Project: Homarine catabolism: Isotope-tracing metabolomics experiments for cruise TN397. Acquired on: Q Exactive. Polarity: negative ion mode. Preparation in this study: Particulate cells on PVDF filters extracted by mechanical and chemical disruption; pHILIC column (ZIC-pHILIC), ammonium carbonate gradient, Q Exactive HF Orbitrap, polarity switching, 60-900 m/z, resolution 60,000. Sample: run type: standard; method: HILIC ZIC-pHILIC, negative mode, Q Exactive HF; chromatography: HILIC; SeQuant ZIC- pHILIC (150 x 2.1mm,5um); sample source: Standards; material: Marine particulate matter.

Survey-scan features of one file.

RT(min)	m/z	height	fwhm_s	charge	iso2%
22.74	76.969	4.9e4	19	-	-
22.74	243.100	4.7e4	11	-	-
22.74	174.940	4.1e4	13	-	-
22.75	117.020	7.9e4	9	-	-
22.75	156.908	5.3e4	8	-	-
22.75	124.014	4.3e4	14	-	-
22.77	76.990	4.8e5	16	-	-
22.77	206.068	4.0e4	6	-	-
22.79	117.003	4.7e4	16	-	-
22.79	114.055	4.7e4	28	-	-
22.79	127.039	4.1e4	7	-	-
22.80	61.036	1.2e5	15	-	-
22.80	61.027	1.0e5	19	-	-
22.80	155.036	5.6e4	36	-	-
22.80	189.042	4.6e4	28	-	-
22.82	229.084	5.6e4	23	-	-
22.83	83.993	1.2e5	131	-	-
22.86	96.959	1.2e5	6	-	-
22.86	82.048	5.1e4	17	-	-
22.86	137.071	4.7e4	7	-	-
22.88	178.073	6.4e4	30	-	-
22.88	108.027	5.1e4	16	-	-
22.89	230.105	4.9e4	29	-	-
22.91	140.046	2.7e5	28	-	-
22.91	110.024	1.5e5	14	-	-
22.91	214.081	6.6e4	18	-	-
22.91	83.032	6.4e4	18	-	-
22.91	99.027	4.0e4	9	-	-
22.92	61.001	4.1e5	7	-	-
22.97	153.066	5.4e4	23	-	-
22.97	200.094	5.0e4	17	-	-
22.97	139.062	4.8e4	9	-	-
22.97	127.039	4.6e4	18	-	-
22.97	221.068	4.2e4	10	-	-
22.98	100.039	1.9e5	59	-	-
22.98	61.004	7.6e4	16	-	-
22.98	115.006	7.0e4	46	-	-
22.98	132.039	5.2e4	13	-	-
22.98	96.027	4.4e4	7	-	-
22.98	211.073	4.2e4	8	-	-
23.00	61.008	7.8e4	25	-	-
23.02	170.057	5.8e4	10	-	-
23.03	145.040	7.1e4	15	-	-
23.03	188.094	4.4e4	14	-	-
23.03	241.085	4.1e4	16	-	-
23.05	214.081	6.9e4	12	-	-
23.05	153.041	4.4e4	17	-	-
23.06	158.072	5.8e4	48	-	-
23.06	111.988	5.2e4	12	-	-
23.06	244.084	5.0e4	9	-	-
23.09	144.991	5.3e4	28	-	-
23.09	137.071	4.2e4	9	-	-
23.11	119.024	3.6e5	29	-	-
23.11	61.027	9.1e4	14	-	-
23.11	164.057	6.1e4	65	-	-
23.11	124.059	4.9e4	9	-	-
23.11	174.042	4.4e4	6	-	-
23.14	170.047	6.9e4	17	-	-
23.14	96.027	5.9e4	8	-	-
23.14	156.942	5.4e4	57	-	-
23.14	108.021	4.7e4	8	-	-
23.14	110.037	4.5e4	14	-	-
23.15	230.068	6.4e4	14	-	-
23.15	122.071	5.2e4	7	-	-
23.18	174.941	5.1e4	17	-	-
23.18	139.062	4.9e4	19	-	-
23.18	128.046	4.5e4	13	-	-
23.18	91.012	4.3e4	10	-	-
23.20	192.078	5.7e4	33	-	-
23.20	206.068	5.0e4	23	-	-
23.20	121.059	4.3e4	8	-	-
23.20	143.915	4.3e4	7	-	-
23.22	134.981	2.8e5	106	-	-
23.22	150.959	9.6e4	40	-	-
23.23	113.060	4.8e4	9	-	-
23.25	172.976	5.9e4	6	-	-
23.25	214.082	5.1e4	8	-	-
23.26	91.039	6.1e4	34	-	-
23.26	155.036	5.3e4	12	-	-
23.26	99.044	4.4e4	7	-	-
23.26	207.052	4.0e4	11	-	-
23.28	113.023	7.8e4	44	-	-
23.28	132.039	4.0e4	14	-	-
23.29	208.950	7.1e4	49	-	-
23.29	111.988	5.4e4	9	-	-
23.29	207.953	4.6e4	8	-	-
23.31	213.074	6.9e4	11	-	-
23.31	196.072	5.3e4	16	-	-
23.31	109.023	4.3e4	16	-	-
23.34	137.940	5.6e4	16	-	-
23.35	126.066	4.4e4	6	-	-
23.37	84.008	2.5e5	100	-	-
23.37	126.038	6.0e4	21	-	-
23.37	165.030	5.4e4	10	-	-
23.37	135.982	4.3e4	18	-	-
23.38	108.027	5.6e4	16	-	-
23.38	196.063	4.7e4	16	-	-
23.38	163.026	4.3e4	11	-	-
23.40	120.019	2.2e5	69	-	-
23.40	96.959	5.1e4	14	-	-
23.40	109.015	4.9e4	6	-	-
23.41	174.042	5.8e4	6	-	-
23.41	210.078	4.5e4	14	-	-
23.43	222.930	6.1e4	60	-	-
23.43	153.041	5.7e4	16	-	-
23.43	87.027	4.7e4	18	-	-
23.45	61.027	9.9e4	28	-	-
23.45	98.966	8.5e4	8	-	-
23.45	99.925	5.0e4	29	-	-
23.45	229.073	4.6e4	11	-	-
23.48	143.915	4.6e4	17	-	-
23.49	123.030	1.1e5	16	-	-
23.49	83.032	9.5e4	11	-	-
23.49	107.037	6.8e4	17	-	-
23.49	207.953	6.2e4	6	-	-
23.49	192.041	4.6e4	10	-	-
23.52	116.928	4.2e5	102	-	-
23.52	226.074	4.7e4	17	-	-
23.54	107.011	7.9e4	9	-	-
23.54	127.039	5.1e4	18	-	-
23.54	126.066	4.8e4	7	-	-
23.55	79.029	1.7e5	17	-	-
23.55	174.078	9.1e4	8	-	-
23.55	61.004	9.1e4	24	-	-
23.55	156.056	7.6e4	26	-	-
23.55	145.040	7.5e4	7	-	-
23.55	206.068	6.9e4	31	-	-
23.55	132.039	4.2e4	5	-	-
23.55	171.031	4.2e4	10	-	-
23.55	99.044	4.1e4	10	-	-
23.57	153.066	9.2e4	17	-	-
23.57	68.024	6.7e4	13	-	-
23.57	230.068	6.6e4	23	-	-
23.57	161.035	5.5e4	12	-	-
23.57	169.051	5.1e4	31	-	-
23.58	61.998	1.2e5	24	-	-
23.58	166.025	5.9e4	10	-	-
23.58	226.894	4.9e4	31	-	-
23.60	94.992	2.9e5	20	-	-
23.60	117.020	1.4e5	28	-	-
23.60	207.089	8.8e4	19	-	-
23.60	183.067	5.4e4	6	-	-
23.60	80.013	5.2e4	10	-	-
23.60	149.071	4.4e4	9	-	-
23.61	99.988	7.0e4	59	-	-
23.61	138.038	6.2e4	17	-	-
23.61	152.082	4.2e4	14	-	-
23.63	165.049	5.1e4	17	-	-
23.63	92.966	4.1e4	9	-	-
23.64	174.030	6.7e4	22	-	-
23.64	120.027	5.2e4	6	-	-
23.64	160.979	4.4e4	12	-	-
23.66	158.072	5.8e4	22	-	-
23.66	103.029	5.6e4	32	-	-
23.66	176.065	4.7e4	11	-	-
23.66	96.976	4.4e4	9	-	-
23.66	137.071	4.2e4	7	-	-
23.67	174.042	6.4e4	20	-	-
23.67	68.995	5.7e4	7	-	-
23.69	93.020	6.9e4	28	-	-
23.71	110.037	5.5e4	15	-	-
23.71	94.012	5.3e4	21	-	-
23.72	117.928	6.3e4	17	-	-
23.72	99.044	4.8e4	7	-	-
23.74	92.013	9.7e4	82	-	-
23.74	207.052	8.9e4	37	-	-
23.74	114.055	7.2e4	18	-	-
23.74	188.046	7.1e4	25	-	-
23.74	156.942	5.2e4	21	-	-
23.74	229.085	4.2e4	6	-	-
23.75	159.031	1.5e5	24	-	-
23.75	147.056	8.6e4	41	-	-
23.75	164.065	6.8e4	35	-	-
23.75	122.043	6.7e4	50	-	-
23.75	151.025	5.5e4	30	-	-
23.75	136.040	4.5e4	12	-	-
23.75	171.041	4.5e4	18	-	-
23.78	214.081	9.0e4	29	-	-
23.78	229.073	4.3e4	6	-	-
23.80	106.016	1.0e5	13	-	-
23.80	196.073	8.8e4	11	-	-
23.80	61.008	7.6e4	24	-	-
23.80	185.046	7.5e4	98	-	-
23.80	163.026	5.4e4	11	-	-
23.80	147.019	5.2e4	11	-	-
23.80	148.014	5.0e4	11	-	-
23.80	185.083	5.0e4	19	-	-
23.81	144.020	6.4e4	40	-	-
23.81	176.082	5.9e4	15	-	-
23.81	114.030	5.6e4	12	-	-
23.81	198.052	5.6e4	18	-	-
23.81	178.025	4.1e4	9	-	-
23.83	207.953	4.5e4	14	-	-
23.84	199.062	6.9e4	24	-	-
23.84	140.034	6.8e4	30	-	-
23.84	142.025	6.7e4	20	-	-
23.84	220.084	6.3e4	58	-	-
23.84	206.057	5.4e4	10	-	-
23.84	123.973	4.8e4	14	-	-
23.86	107.037	7.3e4	11	-	-
